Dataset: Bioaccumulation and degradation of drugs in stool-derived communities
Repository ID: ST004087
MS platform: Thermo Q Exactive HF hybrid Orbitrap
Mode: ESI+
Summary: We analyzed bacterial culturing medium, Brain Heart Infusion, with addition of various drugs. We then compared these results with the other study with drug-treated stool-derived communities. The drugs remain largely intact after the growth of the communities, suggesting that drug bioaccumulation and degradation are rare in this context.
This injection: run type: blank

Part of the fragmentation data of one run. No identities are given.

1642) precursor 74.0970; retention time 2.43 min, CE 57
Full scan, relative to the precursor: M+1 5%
56.0502/3 | 57.0341/1 | 57.0705/20 | 74.0970/100

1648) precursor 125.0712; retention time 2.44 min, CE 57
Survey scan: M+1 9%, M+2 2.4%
84.0449/68 | 125.0713/100

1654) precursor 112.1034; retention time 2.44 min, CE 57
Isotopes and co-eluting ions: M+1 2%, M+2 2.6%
60.0752/22 | 66.0426/100 | 98.9344/1

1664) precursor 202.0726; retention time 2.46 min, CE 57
57.8946/7 | 131.0725/9 | 145.0892/18 | 174.0917/64 | 202.0729/100

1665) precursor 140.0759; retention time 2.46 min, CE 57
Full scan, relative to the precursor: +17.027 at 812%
65.0365/28 | 66.0427/100 | 80.0587/15 | 92.0580/23 | 93.0645/87 | 100.1235/16 | 116.9723/26 | 140.0760/63

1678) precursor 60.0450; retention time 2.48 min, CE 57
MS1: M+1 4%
53.0232/2 | 60.0451/100

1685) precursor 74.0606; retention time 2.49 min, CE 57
56.0501/13 | 57.0340/4 | 57.0705/100 | 62.0855/3 | 74.0608/20

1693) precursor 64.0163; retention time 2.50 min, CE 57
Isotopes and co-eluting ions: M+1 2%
59.3725/100

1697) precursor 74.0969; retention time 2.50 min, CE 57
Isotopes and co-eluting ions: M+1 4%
56.0501/3 | 57.0341/1 | 57.0705/23 | 74.0970/100

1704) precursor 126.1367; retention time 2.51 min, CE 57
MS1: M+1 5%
60.4241/3 | 61.7933/3 | 62.0893/6 | 62.0957/4 | 62.0988/25 | 77.2137/3 | 80.1315/100 | 84.9603/5

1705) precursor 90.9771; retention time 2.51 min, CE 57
65.0391/100 | 73.0844/38 | 84.0232/24

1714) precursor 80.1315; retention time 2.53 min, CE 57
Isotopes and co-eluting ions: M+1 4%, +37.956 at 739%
60.0752/14 | 61.0924/8 | 62.0893/100 | 72.0974/4
